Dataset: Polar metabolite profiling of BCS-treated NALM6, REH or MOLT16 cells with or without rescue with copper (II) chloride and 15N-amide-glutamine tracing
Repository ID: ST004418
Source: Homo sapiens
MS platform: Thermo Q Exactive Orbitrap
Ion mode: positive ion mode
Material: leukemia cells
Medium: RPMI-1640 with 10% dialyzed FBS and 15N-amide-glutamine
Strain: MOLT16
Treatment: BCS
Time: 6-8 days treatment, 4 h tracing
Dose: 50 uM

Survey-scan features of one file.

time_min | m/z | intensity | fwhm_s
19.42 | 138.091 | 7.5e4 | 37
19.44 | 180.964 | 3.9e5 | 31
19.44 | 261.130 | 1.1e5 | 13
19.44 | 280.135 | 1.0e5 | 37
19.44 | 84.056 | 6.7e4 | 36
19.44 | 116.071 | 6.4e4 | 36
19.47 | 228.195 | 2.4e5 | 39
19.47 | 136.062 | 1.7e5 | 43
19.47 | 239.148 | 1.3e5 | 39
19.47 | 762.758 | 1.2e5 | 7
19.47 | 136.112 | 9.7e4 | 37
19.47 | 899.726 | 9.2e4 | 15
19.47 | 72.044 | 7.3e4 | 22
19.47 | 313.142 | 7.2e4 | 33
19.47 | 378.904 | 7.1e4 | 15
19.47 | 307.266 | 5.9e4 | 33
19.47 | 75.055 | 5.7e4 | 33
19.49 | 140.972 | 4.9e5 | 37
19.49 | 167.082 | 2.5e5 | 49
19.49 | 123.055 | 1.3e5 | 40
19.49 | 157.134 | 1.1e5 | 33
19.49 | 960.253 | 1.0e5 | 12
19.49 | 175.119 | 9.0e4 | 19
19.49 | 139.018 | 7.8e4 | 32
19.49 | 331.208 | 7.8e4 | 18
19.49 | 163.075 | 7.6e4 | 19
19.49 | 120.089 | 7.6e4 | 33
19.49 | 203.223 | 7.3e4 | 32
19.49 | 141.066 | 6.9e4 | 32
19.49 | 84.081 | 6.7e4 | 12
19.49 | 149.060 | 5.8e4 | 32
19.52 | 74.096 | 7.8e5 | 7
19.52 | 163.112 | 2.1e5 | 377
19.52 | 172.133 | 1.6e5 | 40
19.52 | 163.133 | 1.4e5 | 42
19.52 | 202.922 | 1.2e5 | 18
19.52 | 678.765 | 9.9e4 | 7
19.52 | 162.076 | 8.6e4 | 32
19.52 | 992.724 | 8.1e4 | 10
19.52 | 981.735 | 8.1e4 | 10
19.52 | 72.081 | 8.1e4 | 39
19.52 | 194.118 | 6.7e4 | 33
19.52 | 447.346 | 6.0e4 | 23
19.54 | 199.144 | 1.2e5 | 33
19.54 | 824.762 | 1.0e5 | 12
19.54 | 918.266 | 9.6e4 | 10
19.54 | 309.226 | 9.1e4 | 36
19.54 | 184.181 | 8.7e4 | 33
19.54 | 728.319 | 8.6e4 | 9
19.54 | 215.223 | 8.0e4 | 37
19.54 | 251.185 | 7.0e4 | 36
19.54 | 128.107 | 6.9e4 | 33
19.54 | 161.096 | 6.7e4 | 32
19.54 | 976.662 | 6.4e4 | 9
19.54 | 119.090 | 6.2e4 | 30
19.54 | 218.949 | 5.9e4 | 21
19.57 | 415.008 | 2.3e5 | 42
19.57 | 212.165 | 1.4e5 | 35
19.57 | 420.331 | 1.4e5 | 39
19.57 | 329.004 | 1.4e5 | 40
19.57 | 700.762 | 6.5e4 | 9
19.57 | 139.050 | 5.8e4 | 27
19.57 | 199.170 | 5.6e4 | 32
19.59 | 135.081 | 7.2e5 | 322
19.59 | 130.050 | 1.6e5 | 48
19.59 | 132.089 | 6.6e4 | 32
19.59 | 445.977 | 6.3e4 | 32
19.59 | 250.177 | 6.0e4 | 12
19.59 | 123.081 | 5.5e4 | 24
19.62 | 399.249 | 2.2e5 | 46
19.62 | 214.090 | 1.9e5 | 40
19.62 | 144.982 | 1.0e5 | 32
19.62 | 242.175 | 6.9e4 | 32
19.62 | 185.092 | 5.4e4 | 30
19.64 | 198.149 | 8.6e4 | 32
19.64 | 777.792 | 7.3e4 | 10
19.64 | 746.795 | 7.2e4 | 12
19.64 | 872.766 | 6.2e4 | 8
19.64 | 135.102 | 5.5e4 | 29
19.67 | 788.783 | 1.1e5 | 6
19.67 | 120.066 | 7.3e4 | 37
19.67 | 861.775 | 7.1e4 | 8
19.67 | 852.756 | 7.1e4 | 6
19.67 | 726.786 | 7.0e4 | 6
19.67 | 651.822 | 5.6e4 | 6
19.69 | 674.743 | 1.6e5 | 12
19.69 | 798.744 | 9.9e4 | 9
19.69 | 620.821 | 7.0e4 | 11
19.69 | 693.811 | 6.7e4 | 12
19.69 | 673.800 | 6.7e4 | 8
19.69 | 735.804 | 6.2e4 | 9
19.69 | 914.761 | 6.1e4 | 10
19.69 | 925.750 | 5.8e4 | 9
19.69 | 830.777 | 5.5e4 | 9
19.69 | 245.193 | 5.5e4 | 26
19.72 | 714.763 | 1.7e5 | 11
19.72 | 630.781 | 1.4e5 | 11
19.72 | 652.766 | 1.4e5 | 14
19.72 | 546.805 | 1.4e5 | 11
19.72 | 922.747 | 1.0e5 | 8
19.72 | 838.759 | 8.9e4 | 11
19.72 | 820.730 | 6.8e4 | 15
19.72 | 842.705 | 6.1e4 | 8
19.72 | 944.726 | 6.0e4 | 6
19.74 | 462.820 | 6.1e5 | 12
19.74 | 568.783 | 3.7e5 | 11
19.74 | 502.813 | 3.3e5 | 12
19.74 | 440.837 | 2.3e5 | 12
19.74 | 418.855 | 2.1e5 | 14
19.74 | 670.802 | 2.0e5 | 11
19.74 | 692.780 | 1.9e5 | 9
19.74 | 524.821 | 1.7e5 | 12
19.74 | 608.777 | 1.7e5 | 11
19.74 | 608.803 | 1.6e5 | 11
19.74 | 586.820 | 1.5e5 | 11
19.74 | 502.839 | 1.4e5 | 14
19.74 | 754.778 | 1.3e5 | 8
19.74 | 732.800 | 1.2e5 | 11
19.74 | 736.747 | 1.1e5 | 9
19.74 | 564.837 | 1.0e5 | 12
19.74 | 816.783 | 7.6e4 | 9
19.74 | 900.765 | 6.5e4 | 9
19.74 | 146.932 | 6.3e4 | 18
19.74 | 144.921 | 6.0e4 | 14
19.74 | 780.707 | 5.6e4 | 8
19.77 | 334.873 | 3.1e5 | 14
19.77 | 312.891 | 1.4e5 | 17
19.77 | 648.819 | 1.2e5 | 12
19.77 | 480.856 | 1.1e5 | 14
19.77 | 276.194 | 1.1e5 | 37
19.77 | 690.718 | 9.9e4 | 9
19.77 | 542.858 | 9.9e4 | 14
19.77 | 708.755 | 9.7e4 | 11
19.77 | 938.722 | 7.4e4 | 12
19.77 | 854.734 | 7.2e4 | 8
19.77 | 436.840 | 7.0e4 | 11
19.77 | 770.752 | 6.8e4 | 9
19.77 | 228.909 | 6.2e4 | 21
19.77 | 480.791 | 5.8e4 | 9
19.77 | 814.720 | 5.7e4 | 9
19.77 | 832.756 | 5.6e4 | 9
19.77 | 398.844 | 5.5e4 | 8
19.79 | 478.793 | 4.6e5 | 12
19.79 | 584.757 | 2.3e5 | 9
19.79 | 518.787 | 2.0e5 | 11
19.79 | 224.912 | 1.5e5 | 15
19.79 | 602.795 | 1.2e5 | 11
19.79 | 624.773 | 1.1e5 | 9
19.79 | 664.793 | 1.1e5 | 12
19.79 | 562.776 | 1.1e5 | 12
19.79 | 646.756 | 1.0e5 | 11
19.79 | 518.813 | 1.0e5 | 12
19.79 | 580.812 | 9.7e4 | 11
19.79 | 730.739 | 9.3e4 | 9
19.79 | 268.901 | 9.1e4 | 15
19.79 | 624.747 | 9.0e4 | 12
19.79 | 668.741 | 8.8e4 | 12
19.79 | 144.922 | 8.7e4 | 17
19.79 | 748.770 | 7.7e4 | 9
19.79 | 186.918 | 7.6e4 | 18
19.79 | 746.714 | 7.5e4 | 11
19.79 | 330.875 | 7.1e4 | 12
19.79 | 144.932 | 5.8e4 | 15
19.82 | 372.828 | 7.3e5 | 14
19.82 | 412.821 | 5.8e5 | 11
19.82 | 600.732 | 1.8e5 | 9
19.82 | 456.812 | 1.6e5 | 12
19.82 | 534.762 | 1.3e5 | 14
19.82 | 540.795 | 1.3e5 | 9
19.82 | 686.772 | 1.2e5 | 9
19.82 | 496.831 | 1.1e5 | 14
19.82 | 290.239 | 1.0e5 | 39
19.82 | 374.826 | 9.9e4 | 14
19.82 | 640.748 | 9.8e4 | 11
19.82 | 662.732 | 9.6e4 | 11
19.82 | 558.829 | 8.8e4 | 15
19.82 | 706.692 | 8.4e4 | 9
19.82 | 414.819 | 8.3e4 | 12
19.82 | 684.710 | 7.8e4 | 11
19.82 | 724.729 | 7.5e4 | 9
19.82 | 640.722 | 5.6e4 | 12
19.82 | 852.674 | 5.6e4 | 6
19.84 | 226.180 | 5.3e5 | 42
19.84 | 494.768 | 3.3e5 | 14
19.84 | 350.847 | 2.4e5 | 14
19.84 | 268.863 | 2.4e5 | 14
19.84 | 434.829 | 1.4e5 | 14
19.84 | 618.764 | 1.1e5 | 9
19.84 | 702.747 | 1.0e5 | 11
19.84 | 190.050 | 9.0e4 | 33
19.84 | 578.751 | 8.9e4 | 11
19.84 | 680.763 | 8.6e4 | 12
19.84 | 556.766 | 8.5e4 | 9
19.84 | 144.934 | 8.2e4 | 17
19.84 | 429.239 | 6.5e4 | 17
19.84 | 786.728 | 6.3e4 | 9
19.84 | 764.745 | 6.3e4 | 9
19.87 | 123.040 | 2.5e5 | 37
19.87 | 472.786 | 1.4e5 | 14
19.87 | 616.702 | 1.4e5 | 12
